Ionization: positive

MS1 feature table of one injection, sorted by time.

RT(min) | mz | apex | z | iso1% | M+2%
14.59 | 292.617 | 4.1e0 | - | - | -
14.60 | 505.251 | 3.2e1 | - | - | -
14.60 | 246.885 | 6.1e0 | - | - | -
14.60 | 413.295 | 4.1e0 | - | - | -
14.60 | 483.272 | 1.3e1 | - | - | -
14.60 | 537.198 | 1.3e1 | - | - | -
14.60 | 271.097 | 1.2e1 | - | - | -
14.60 | 113.514 | 6.1e0 | - | - | -
14.60 | 566.533 | 5.1e0 | - | - | -
14.60 | 521.484 | 4.1e0 | - | - | -
14.61 | 284.913 | 3.2e1 | - | - | -
14.61 | 467.274 | 2.0e1 | - | - | -
14.61 | 290.607 | 1.5e1 | - | - | -
14.61 | 154.966 | 1.2e1 | - | - | -
14.61 | 620.604 | 7.9e0 | - | - | -
14.61 | 111.894 | 3.0e0 | - | - | -
14.62 | 141.961 | 3.4e1 | - | - | -
14.62 | 716.194 | 5.1e0 | - | - | -
14.63 | 223.989 | 4.0e1 | - | - | -
14.63 | 114.017 | 1.1e1 | - | - | -
14.64 | 578.190 | 9.1e0 | - | - | -
14.64 | 516.448 | 7.1e0 | - | - | -
14.64 | 682.367 | 6.1e0 | - | - | -
14.64 | 570.456 | 4.5e0 | - | - | -
14.65 | 270.097 | 2.6e1 | - | - | -
14.65 | 113.965 | 2.0e1 | - | - | -
14.65 | 536.532 | 1.0e1 | - | - | -
14.65 | 178.994 | 7.8e0 | - | - | -
14.66 | 505.259 | 3.5e1 | - | - | -
14.66 | 115.967 | 2.2e1 | - | - | -
14.66 | 165.991 | 1.8e1 | - | - | -
14.66 | 389.814 | 5.1e0 | - | - | -
14.66 | 112.331 | 4.1e0 | - | - | -
14.67 | 636.302 | 1.4e1 | - | - | -
14.67 | 639.165 | 1.3e1 | - | - | -
14.67 | 468.273 | 8.1e0 | - | - | -
14.67 | 270.607 | 8.1e0 | - | - | -
14.67 | 147.941 | 6.9e0 | - | - | -
14.68 | 224.987 | 1.2e1 | - | - | -
14.68 | 464.436 | 5.4e0 | - | - | -
14.69 | 539.204 | 3.9e1 | - | - | -
14.69 | 311.258 | 2.5e1 | - | - | -
14.69 | 117.959 | 7.1e0 | - | - | -
14.69 | 738.386 | 6.1e0 | - | - | -
14.70 | 117.963 | 1.1e1 | - | - | -
14.70 | 685.098 | 1.0e1 | - | - | -
14.70 | 524.524 | 9.1e0 | - | - | -
14.70 | 100.962 | 8.9e0 | - | - | -
14.70 | 185.983 | 8.1e0 | - | - | -
14.71 | 114.014 | 8.1e0 | - | - | -
14.71 | 606.583 | 7.1e0 | - | - | -
14.71 | 391.282 | 6.2e0 | - | - | -
14.71 | 453.787 | 1.9e1 | - | - | -
14.71 | 548.510 | 1.1e1 | - | - | -
14.72 | 638.297 | 2.2e1 | - | - | -
14.73 | 223.995 | 3.6e1 | - | - | -
14.73 | 138.979 | 1.3e1 | - | - | -
14.73 | 302.970 | 1.3e1 | - | - | -
14.73 | 546.483 | 8.1e0 | - | - | -
14.73 | 560.518 | 5.9e0 | - | - | -
14.74 | 258.875 | 5.1e0 | - | - | -
14.75 | 540.194 | 1.8e1 | - | - | -
14.75 | 338.337 | 1.3e1 | - | - | -
14.75 | 109.519 | 4.1e0 | - | - | -
14.76 | 270.100 | 2.9e1 | - | - | -
14.76 | 449.263 | 1.3e1 | - | - | -
14.76 | 640.154 | 7.4e0 | - | - | -
14.76 | 433.224 | 7.1e0 | - | - | -
14.76 | 170.099 | 3.0e0 | - | - | -
14.76 | 269.098 | 6.1e0 | - | - | -
14.76 | 247.878 | 6.1e0 | - | - | -
14.76 | 101.965 | 5.1e0 | - | - | -
14.77 | 165.986 | 2.2e1 | - | - | -
14.77 | 578.197 | 1.0e1 | - | - | -
14.78 | 183.965 | 1.0e1 | - | - | -
14.78 | 113.517 | 7.0e0 | - | - | -
14.78 | 452.423 | 6.4e0 | - | - | -
14.79 | 512.494 | 7.1e0 | - | - | -
14.79 | 610.647 | 7.1e0 | - | - | -
14.79 | 256.268 | 5.1e0 | - | - | -
14.80 | 537.190 | 1.3e1 | - | - | -
14.80 | 564.544 | 1.1e1 | - | - | -
14.80 | 510.500 | 9.1e0 | - | - | -
14.80 | 291.874 | 6.9e0 | - | - | -
14.81 | 448.263 | 2.4e1 | - | - | -
14.81 | 101.509 | 1.7e1 | - | - | -
14.81 | 552.545 | 1.2e1 | - | - | -
14.81 | 470.450 | 9.2e0 | - | - | -
14.81 | 716.173 | 6.1e0 | - | - | -
14.82 | 482.475 | 1.4e1 | - | - | -
14.82 | 433.236 | 7.1e0 | - | - | -
14.82 | 178.988 | 6.1e0 | - | - | -
14.82 | 102.126 | 1.0e1 | - | - | -
14.83 | 245.879 | 3.2e1 | - | - | -
14.83 | 102.131 | 1.4e1 | - | - | -
14.83 | 137.963 | 1.4e1 | - | - | -
14.83 | 564.544 | 1.1e1 | - | - | -
14.83 | 485.284 | 9.1e0 | - | - | -
14.84 | 638.312 | 9.1e0 | - | - | -
14.85 | 467.268 | 1.4e1 | - | - | -
14.87 | 241.887 | 4.1e1 | - | - | -
14.87 | 524.517 | 1.6e1 | - | - | -
14.87 | 554.565 | 1.5e1 | - | - | -
14.87 | 110.520 | 7.0e0 | - | - | -
14.87 | 687.652 | 4.1e0 | - | - | -
14.88 | 588.534 | 9.1e0 | - | - | -
14.88 | 172.988 | 8.1e0 | - | - | -
14.88 | 352.188 | 6.5e0 | - | - | -
14.89 | 282.916 | 1.1e1 | - | - | -
14.89 | 602.564 | 9.1e0 | - | - | -
14.89 | 113.516 | 5.1e0 | - | - | -
14.90 | 496.478 | 1.7e1 | - | - | -
14.90 | 526.520 | 1.5e1 | - | - | -
14.90 | 568.583 | 1.1e1 | - | - | -
14.90 | 355.930 | 5.1e0 | - | - | -
14.91 | 256.918 | 1.9e1 | - | - | -
14.91 | 508.484 | 1.7e1 | - | - | -
14.91 | 270.091 | 1.6e1 | - | - | -
14.91 | 484.514 | 7.1e0 | - | - | -
14.92 | 158.964 | 2.0e1 | - | - | -
14.92 | 154.968 | 1.9e1 | - | - | -
14.93 | 506.471 | 1.1e1 | - | - | -
14.93 | 448.260 | 1.0e1 | - | - | -
14.93 | 454.444 | 9.1e0 | - | - | -
14.93 | 102.506 | 8.1e0 | - | - | -
14.93 | 112.087 | 7.1e0 | - | - | -
14.93 | 534.503 | 1.7e1 | - | - | -
14.93 | 140.962 | 1.7e1 | - | - | -
14.93 | 124.965 | 1.0e1 | - | - | -
14.94 | 100.963 | 1.2e1 | - | - | -
14.94 | 558.494 | 5.1e0 | - | - | -
14.95 | 564.552 | 1.5e1 | - | - | -
14.95 | 562.514 | 8.6e0 | - | - | -
14.95 | 111.696 | 6.1e0 | - | - | -
14.96 | 540.548 | 1.5e1 | - | - | -
14.96 | 639.151 | 1.4e1 | - | - | -
14.97 | 520.488 | 1.9e1 | - | - | -
14.97 | 630.586 | 1.2e1 | - | - | -
14.97 | 112.090 | 9.8e0 | - | - | -
14.98 | 244.883 | 1.9e1 | - | - | -
14.98 | 313.914 | 1.4e1 | - | - | -
14.98 | 103.960 | 1.2e1 | - | - | -
14.98 | 285.915 | 1.7e1 | - | - | -
14.98 | 552.549 | 1.5e1 | - | - | -
14.98 | 524.528 | 1.3e1 | - | - | -
14.98 | 110.516 | 8.1e0 | - | - | -
14.98 | 511.513 | 7.1e0 | - | - | -
14.99 | 100.960 | 1.6e1 | - | - | -
14.99 | 125.971 | 1.4e1 | - | - | -
14.99 | 113.520 | 1.1e1 | - | - | -
15.00 | 142.993 | 3.2e1 | - | - | -
15.00 | 101.969 | 1.6e1 | - | - | -
15.00 | 258.902 | 1.5e1 | - | - | -
15.00 | 546.494 | 1.0e1 | - | - | -
15.00 | 656.611 | 1.0e1 | - | - | -
15.01 | 568.581 | 1.6e1 | - | - | -
15.01 | 163.987 | 1.6e1 | - | - | -
15.01 | 457.332 | 8.9e0 | - | - | -
15.02 | 137.966 | 2.0e1 | - | - | -
15.02 | 608.613 | 1.6e1 | - | - | -
15.02 | 548.513 | 1.5e1 | - | - | -
15.02 | 598.453 | 8.9e0 | - | - | -
15.03 | 156.991 | 2.0e1 | - | - | -
15.03 | 566.566 | 1.9e1 | - | - | -
15.03 | 644.635 | 1.1e1 | - | - | -
15.03 | 247.881 | 8.6e0 | - | - | -
15.03 | 507.271 | 2.4e1 | - | - | -
15.03 | 524.516 | 1.6e1 | - | - | -
15.03 | 207.017 | 6.1e0 | - | - | -
15.04 | 102.510 | 1.7e1 | - | - | -
15.04 | 109.520 | 1.3e1 | - | - | -
15.04 | 315.919 | 6.1e0 | - | - | -
15.05 | 562.524 | 1.6e1 | - | - | -
15.05 | 512.523 | 1.4e1 | - | - | -
15.05 | 103.956 | 1.4e1 | - | - | -
15.06 | 183.968 | 2.0e1 | - | - | -
15.06 | 125.974 | 1.1e1 | - | - | -
15.06 | 109.025 | 8.6e0 | - | - | -
15.06 | 112.277 | 8.1e0 | - | - | -
15.07 | 494.814 | 2.8e1 | - | - | -
15.07 | 100.956 | 2.3e1 | - | - | -
15.07 | 158.965 | 2.0e1 | - | - | -
15.07 | 538.523 | 1.9e1 | - | - | -
15.07 | 715.178 | 1.4e1 | - | - | -
15.07 | 111.623 | 1.1e1 | - | - | -
15.08 | 453.787 | 3.2e1 | - | - | -
15.08 | 114.016 | 2.9e1 | - | - | -
15.08 | 482.467 | 2.5e1 | - | - | -
15.08 | 541.199 | 2.0e1 | - | - | -
15.08 | 113.517 | 1.4e1 | - | - | -
15.08 | 159.962 | 1.0e1 | - | - | -
15.08 | 105.956 | 7.1e0 | - | - | -
15.09 | 578.552 | 1.9e1 | - | - | -
15.09 | 553.537 | 1.0e1 | - | - | -
15.09 | 520.493 | 1.7e1 | - | - | -
15.12 | 526.534 | 1.7e1 | - | - | -
15.12 | 101.964 | 1.2e1 | - | - | -
15.13 | 165.989 | 4.2e1 | - | - | -
15.13 | 111.970 | 2.7e1 | - | - | -
15.13 | 286.906 | 2.7e1 | - | - | -
